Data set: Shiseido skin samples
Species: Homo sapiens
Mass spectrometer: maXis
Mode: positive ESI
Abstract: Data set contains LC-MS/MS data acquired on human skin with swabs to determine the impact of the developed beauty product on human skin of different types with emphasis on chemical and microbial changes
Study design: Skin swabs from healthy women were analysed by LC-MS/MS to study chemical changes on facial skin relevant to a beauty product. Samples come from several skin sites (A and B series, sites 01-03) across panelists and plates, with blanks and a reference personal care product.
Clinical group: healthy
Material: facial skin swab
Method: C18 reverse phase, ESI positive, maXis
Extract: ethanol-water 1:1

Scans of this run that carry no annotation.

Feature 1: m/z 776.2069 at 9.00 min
773.2662 332, 702.3900 298, 663.4588 447
604.9672 243, 595.1224 234, 543.0179 260
528.7380 353, 503.2520 289, 503.1237 566
472.7206 255, 464.1281 311, 446.7139 302
446.1189 579, 415.0553 319, 401.7288 289
371.0958 226, 359.0338 213, 356.8229 323
355.0652 1000, 326.9608 285, 301.0631 413
299.0587 566, 284.8089 366, 282.8070 281
281.0464 315, 276.0087 281, 192.1105 243
115.0761 489

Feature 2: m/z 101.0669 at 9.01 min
83.0831 1000

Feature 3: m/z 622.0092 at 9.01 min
558.0507 455, 539.9945 1000, 520.0183 270
477.9967 713, 476.0268 331, 457.2205 365
455.9932 882, 436.9985 388, 413.9779 404
405.8221 253, 402.3359 579, 399.0491 359
395.9739 354, 393.9663 466, 391.9745 314
353.9540 388, 329.9509 354, 294.9390 348
289.9475 343, 269.9348 500, 267.9458 331
256.8094 399, 246.9296 528, 241.9782 236
241.1613 264, 227.2012 337, 190.9011 494
180.9175 472

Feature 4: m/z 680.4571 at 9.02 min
677.6446 57, 665.2319 66, 664.4578 433
663.4520 1000, 637.5778 71, 619.4157 69
608.4000 434, 607.3922 334, 603.9152 59
553.3345 123, 552.3268 58, 551.4122 68
551.3300 550, 496.2654 222, 496.2294 61
495.2636 548, 479.2206 81, 469.3290 67
465.7563 69, 439.2049 474, 384.1407 148
383.1746 86, 383.1470 150, 346.9862 77
344.8026 84, 328.0903 74, 327.0783 299
176.0731 122

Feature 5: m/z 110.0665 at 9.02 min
110.0700 1000, 108.5166 165, 100.5104 78

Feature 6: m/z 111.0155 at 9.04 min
98.0069 1000

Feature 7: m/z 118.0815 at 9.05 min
118.1025 224, 118.0827 1000, 117.1001 219

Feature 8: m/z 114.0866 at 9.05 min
114.0896 1000, 83.0612 233

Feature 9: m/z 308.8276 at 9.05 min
307.1726 652, 289.1210 765, 285.9031 583
274.0899 557, 262.8833 748, 225.1388 731
207.2305 157, 101.0573 1000

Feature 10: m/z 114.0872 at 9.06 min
114.0908 1000, 113.0706 119

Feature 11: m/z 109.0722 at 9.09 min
105.4964 1000

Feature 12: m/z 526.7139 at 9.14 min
491.4844 173, 491.1190 136, 480.1878 142
464.7021 89, 384.8176 132, 358.8086 103
285.0407 39, 284.9343 167, 227.9188 128
209.9104 152, 208.9113 138, 208.9021 99
191.9030 115, 190.9221 249, 190.8995 1000
154.0878 216

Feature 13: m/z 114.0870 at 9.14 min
114.1315 65, 114.0928 1000, 114.0654 124
113.0880 96, 113.0593 38

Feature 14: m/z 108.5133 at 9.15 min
108.0543 1000

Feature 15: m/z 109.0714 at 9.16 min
109.5111 374, 109.0946 346, 109.0749 1000
108.0536 253

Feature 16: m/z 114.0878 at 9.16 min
114.0906 1000, 113.0850 271

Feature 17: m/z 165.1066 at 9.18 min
165.1095 1000, 149.1163 262, 125.0906 243

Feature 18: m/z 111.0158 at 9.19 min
111.0875 201, 111.0647 468, 110.0867 337
110.0710 1000

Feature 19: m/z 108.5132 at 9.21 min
108.0545 1000, 107.9605 137

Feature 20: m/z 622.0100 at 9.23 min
567.3726 377, 559.0160 362, 557.1153 435
540.0081 435, 477.9917 338, 472.9481 353
442.9295 357, 415.9842 556, 415.8723 333
415.2934 401, 414.0017 333, 391.9725 338
386.9903 309, 373.9753 522, 335.0494 362
332.0039 377, 289.9442 1000, 284.8047 382
267.2287 396, 261.1602 357, 259.0707 338
252.9361 406, 252.0672 391, 245.9394 290
229.9205 290, 215.1112 483, 190.9009 469
117.0894 406

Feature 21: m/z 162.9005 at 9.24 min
162.9035 834, 135.0925 1000, 116.9691 792

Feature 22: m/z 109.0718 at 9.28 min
109.5144 157, 109.0738 1000

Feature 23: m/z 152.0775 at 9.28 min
135.0854 1000

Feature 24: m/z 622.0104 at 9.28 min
620.4973 268, 619.4772 606, 604.3908 585
560.5185 444, 541.0243 528, 539.9901 1000
481.8051 796, 413.9911 345, 387.0067 599
373.9655 437, 352.9366 599, 345.9978 380
314.9548 521, 289.9443 507, 286.9917 655
285.8156 549, 269.9438 571, 243.9333 401
239.1070 458, 233.1843 296, 232.9327 775
214.9244 387, 190.9083 352, 186.9618 345
165.0159 641, 162.9067 345, 151.1444 359
125.0354 507

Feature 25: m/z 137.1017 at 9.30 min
137.1084 1000, 137.0801 511, 136.0801 468

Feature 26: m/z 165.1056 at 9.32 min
148.0864 570, 137.0689 949, 124.0981 1000

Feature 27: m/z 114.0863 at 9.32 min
114.0926 1000, 114.0652 225, 114.0319 138

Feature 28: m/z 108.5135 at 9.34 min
99.5119 1000

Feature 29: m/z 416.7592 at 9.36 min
415.1894 155, 351.1465 219, 293.0952 190
80.9448 1000

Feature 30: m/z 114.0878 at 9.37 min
114.0901 1000, 114.0547 103, 113.0707 117

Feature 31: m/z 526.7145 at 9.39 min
485.6769 112, 471.2530 89, 452.7939 58
451.7738 98, 420.8845 121, 412.1478 89
410.7560 37, 386.9890 103, 376.8983 121
358.8848 116, 357.0004 88, 354.9743 121
310.9550 61, 254.8296 112, 233.1690 114
219.9908 130, 210.0825 124, 208.9118 180
192.8968 114, 190.9042 1000, 188.9051 105
184.8854 116, 90.9746 161

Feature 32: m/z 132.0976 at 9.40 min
116.9687 186, 112.0210 369, 86.0956 1000
85.0768 401

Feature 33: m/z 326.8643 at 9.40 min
302.9213 129, 287.0652 96, 286.2515 311
282.2728 275, 267.1971 261, 257.8842 248
244.7205 46, 233.9003 278, 192.1353 66
158.9635 1000, 152.1301 318, 122.1019 255
90.9736 232

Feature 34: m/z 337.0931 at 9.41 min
335.2187 1000, 300.2319 580, 268.0594 839
80.9468 889

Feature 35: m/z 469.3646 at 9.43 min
467.3710 818, 465.6875 242, 446.9170 545
418.8617 495, 404.0301 141, 401.0193 435
400.7751 525, 354.7789 353, 340.8511 475
310.1087 182, 303.1869 687, 301.8995 647
277.9931 182, 269.1305 677, 220.9269 182
191.9005 535, 158.9587 1000, 90.9766 929
80.9465 303

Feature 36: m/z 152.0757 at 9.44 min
124.0847 375, 110.0836 896, 110.0723 1000
95.0743 695

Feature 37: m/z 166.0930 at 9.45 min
166.0968 559, 148.0863 417, 125.0828 269
124.0863 1000, 93.0012 89

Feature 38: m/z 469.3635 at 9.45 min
467.4041 681, 410.7610 521, 232.1566 277
190.9021 1000, 184.8856 936, 158.9626 787
156.0422 670, 132.1038 702, 107.9662 543
80.9460 468

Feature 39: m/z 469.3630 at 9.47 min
466.9890 408, 452.2786 158, 403.4689 150
399.0427 433, 382.3289 508, 364.8319 542
288.2007 308, 287.1682 775, 287.0518 267
276.8898 483, 274.8662 342, 200.0756 775
178.8991 1000

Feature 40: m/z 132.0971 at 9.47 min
115.9800 411, 111.0188 1000, 100.9557 105
86.0969 420

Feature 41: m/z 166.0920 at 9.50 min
148.8397 183, 125.0788 583, 121.0781 652
108.0549 983, 80.9544 1000

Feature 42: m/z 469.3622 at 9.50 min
467.3595 872, 467.3304 345, 449.0172 464
440.8453 164, 431.0014 509, 342.2264 955
302.9546 527, 287.1840 600, 272.9690 418
240.9143 618, 200.1077 691, 193.1091 1000
184.8917 573, 135.0041 645, 124.1169 718
107.9748 682

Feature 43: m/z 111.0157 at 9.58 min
108.5169 1000, 100.5106 601

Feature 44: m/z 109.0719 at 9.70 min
109.0739 1000, 107.9664 195

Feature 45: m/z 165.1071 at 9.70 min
138.0882 651, 137.0680 990, 124.0890 774
110.0961 1000, 107.0621 839

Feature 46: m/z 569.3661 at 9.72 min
569.3745 1000, 550.9865 81, 547.3720 76
538.3046 102, 527.7596 49, 503.0968 123
486.9014 61, 455.1673 55, 431.2059 85
431.0782 40, 388.8550 140, 332.8392 87
328.3410 103, 284.9075 100, 281.2463 111
261.1323 125, 240.9130 85, 228.0836 128
218.9048 141, 216.9197 64, 174.9921 129
173.0854 102, 172.0854 27, 164.9203 76
159.0199 67, 158.9648 117

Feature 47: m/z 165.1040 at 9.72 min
148.0948 864, 137.9651 1000, 124.0876 963

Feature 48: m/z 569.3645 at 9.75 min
567.5709 365, 567.4749 503, 549.3023 303
549.0256 358, 537.9918 497, 532.9583 338
514.4301 276, 510.9745 365, 459.2430 414
457.2743 545, 404.9292 1000, 401.0053 669
391.9740 324, 371.0338 524, 362.9693 372
357.9237 593, 346.1173 386, 344.9247 503
330.9054 421, 302.8623 600, 283.9451 586
282.9320 476, 282.0732 393, 256.8144 365
251.0083 448, 226.9456 517, 164.9166 497
101.0644 710

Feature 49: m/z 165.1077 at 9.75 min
153.8373 1000

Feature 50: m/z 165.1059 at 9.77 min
165.1098 1000, 148.0847 92, 125.0780 84
124.0846 123

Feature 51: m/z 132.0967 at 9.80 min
116.9684 197, 115.9640 548, 86.0963 1000
